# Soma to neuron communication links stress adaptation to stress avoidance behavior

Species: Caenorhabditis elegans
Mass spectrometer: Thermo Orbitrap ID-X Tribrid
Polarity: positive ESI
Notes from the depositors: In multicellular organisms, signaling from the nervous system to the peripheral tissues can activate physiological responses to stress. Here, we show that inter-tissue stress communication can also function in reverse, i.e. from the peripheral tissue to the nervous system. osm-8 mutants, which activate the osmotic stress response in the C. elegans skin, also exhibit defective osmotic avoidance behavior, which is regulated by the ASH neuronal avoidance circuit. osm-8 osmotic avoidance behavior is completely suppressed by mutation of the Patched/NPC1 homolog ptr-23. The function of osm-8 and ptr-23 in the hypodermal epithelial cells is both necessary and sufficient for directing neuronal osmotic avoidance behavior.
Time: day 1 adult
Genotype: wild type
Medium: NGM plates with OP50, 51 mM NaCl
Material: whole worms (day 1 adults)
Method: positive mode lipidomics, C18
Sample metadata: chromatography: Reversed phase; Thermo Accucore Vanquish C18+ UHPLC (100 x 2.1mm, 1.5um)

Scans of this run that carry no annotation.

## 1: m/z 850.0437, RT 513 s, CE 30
184.0729:1.00
355.0717:0.06
528.3488:0.05
626.1816:0.05
428.2326:0.05

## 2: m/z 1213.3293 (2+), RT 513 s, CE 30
184.0725:1.00
1615.3862:0.20
876.0116:0.20
769.1953:0.19
795.3592:0.17
206.3819:0.17
1154.0093:0.17
316.5735:0.16

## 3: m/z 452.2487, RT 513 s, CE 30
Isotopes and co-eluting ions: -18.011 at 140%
93.5095:1.00
67.4824:0.98
420.3325:0.94
129.7999:0.89
121.4232:0.88

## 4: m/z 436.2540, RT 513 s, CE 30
149.0234:1.00
160.8043:0.69
428.3883:0.61
51.0556:0.58
192.1985:0.54

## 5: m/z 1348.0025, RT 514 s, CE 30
184.0732:1.00
780.5556:0.09
891.2594:0.04
1105.9087:0.04
538.9390:0.04
342.9275:0.03
345.8439:0.03
335.6734:0.03
375.7114:0.03

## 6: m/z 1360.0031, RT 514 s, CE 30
184.0730:1.00
185.0776:0.06
793.5444:0.06
472.8363:0.04
734.4526:0.04
792.5638:0.04
257.2145:0.04
225.0887:0.04

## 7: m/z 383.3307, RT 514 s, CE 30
383.3304:1.00
205.1618:0.27
220.6329:0.23
272.8256:0.20

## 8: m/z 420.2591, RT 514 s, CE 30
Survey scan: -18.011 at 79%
405.8050:1.00
376.2159:0.97
352.3920:0.90
252.9491:0.84

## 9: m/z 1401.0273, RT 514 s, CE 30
184.0732:1.00
185.0772:0.15
318.1559:0.09

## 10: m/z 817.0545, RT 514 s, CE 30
184.0727:1.00
633.4766:0.37
146.9816:0.31
86.0965:0.19
632.4702:0.12
757.4765:0.11
634.4731:0.09
631.4761:0.07
139.1369:0.06

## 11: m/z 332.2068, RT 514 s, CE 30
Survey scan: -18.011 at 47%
217.7688:1.00
199.7220:0.90
224.3725:0.89
94.7921:0.84
63.5049:0.79
108.0242:0.78
256.1619:0.77
55.5114:0.77
68.8700:0.76

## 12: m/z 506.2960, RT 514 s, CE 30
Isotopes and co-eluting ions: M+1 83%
207.0052:1.00
130.0838:0.95
94.1125:0.92
88.1234:0.86

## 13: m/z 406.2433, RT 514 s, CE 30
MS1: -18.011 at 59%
198.8637:1.00
61.9764:0.99
210.8924:0.87

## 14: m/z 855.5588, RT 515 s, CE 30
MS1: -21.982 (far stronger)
184.0731:1.00
124.9990:0.02
146.9810:0.02
231.9447:0.02
420.4765:0.02

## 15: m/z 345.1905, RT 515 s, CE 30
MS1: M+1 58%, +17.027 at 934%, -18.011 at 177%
132.1587:1.00
153.9578:0.97
117.9668:0.88
309.6778:0.84

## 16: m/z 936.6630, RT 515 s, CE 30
155.1187:1.00
172.1445:0.79
146.1653:0.73
143.9859:0.71

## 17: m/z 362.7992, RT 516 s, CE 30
102.0912:1.00
123.1172:0.78
340.3232:0.71
99.0440:0.56
302.1944:0.46

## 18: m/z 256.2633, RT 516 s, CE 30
256.2635:1.00
185.0574:0.17
73.0921:0.16
56.8530:0.16

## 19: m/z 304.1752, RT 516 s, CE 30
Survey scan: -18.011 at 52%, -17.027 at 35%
194.0435:1.00
68.9891:0.97
80.8121:0.94
76.5889:0.94
203.7697:0.84

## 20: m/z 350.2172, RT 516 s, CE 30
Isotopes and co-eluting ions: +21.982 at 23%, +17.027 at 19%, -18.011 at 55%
149.8063:1.00
166.1850:0.98
286.8227:0.98
224.7768:0.97
157.8916:0.97

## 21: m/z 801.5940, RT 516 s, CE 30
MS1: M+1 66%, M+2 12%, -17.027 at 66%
184.0731:1.00
619.4694:0.56
146.9814:0.43
743.4664:0.16
86.0963:0.14
185.0773:0.11
597.4908:0.10
348.8015:0.04
206.2403:0.04
202.0303:0.04
117.1497:0.03

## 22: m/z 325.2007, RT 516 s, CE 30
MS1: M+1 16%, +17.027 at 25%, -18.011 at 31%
83.1605:1.00
146.2805:1.00
56.7672:0.88
174.4314:0.85
55.5150:0.84
77.5105:0.83
60.1386:0.81

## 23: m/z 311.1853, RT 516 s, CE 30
63.3649:1.00
79.0560:0.93
58.9778:0.85

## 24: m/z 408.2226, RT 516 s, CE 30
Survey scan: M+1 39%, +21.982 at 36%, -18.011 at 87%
67.8663:1.00
67.0865:0.77
60.1095:0.75
107.8093:0.73
121.7389:0.71
96.9408:0.70
82.4984:0.68
159.7975:0.65
85.3903:0.65

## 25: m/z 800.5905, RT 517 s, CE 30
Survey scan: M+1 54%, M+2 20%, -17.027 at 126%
184.0731:1.00
742.5359:0.06
184.0522:0.05
86.0961:0.04
185.0769:0.03
696.3615:0.02
764.8167:0.02
408.6513:0.02
111.0053:0.02

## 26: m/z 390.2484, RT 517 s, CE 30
149.0228:1.00
251.2758:0.11
109.5127:0.10
70.5023:0.09

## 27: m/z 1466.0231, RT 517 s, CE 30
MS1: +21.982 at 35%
184.0730:1.00
742.5378:0.10
184.0523:0.06
1126.5768:0.03
1282.1339:0.02

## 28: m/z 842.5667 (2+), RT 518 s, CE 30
184.0732:1.00
292.0985:0.13
1615.8840:0.11
1156.2319:0.10
578.4029:0.10
222.2034:0.10
156.2092:0.09
215.1203:0.09
218.0238:0.09
161.9770:0.09

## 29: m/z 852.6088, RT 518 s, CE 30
669.4852:1.00
146.9816:0.54
793.4772:0.23
184.0730:0.17
670.4872:0.16
647.5040:0.07
794.4879:0.04
363.2909:0.03
487.2209:0.03
491.2589:0.02
358.9002:0.02
174.8690:0.02
577.7915:0.02
137.9527:0.02

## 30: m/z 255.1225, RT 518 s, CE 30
180.3923:1.00
144.6831:0.91
117.9995:0.88
232.9801:0.81
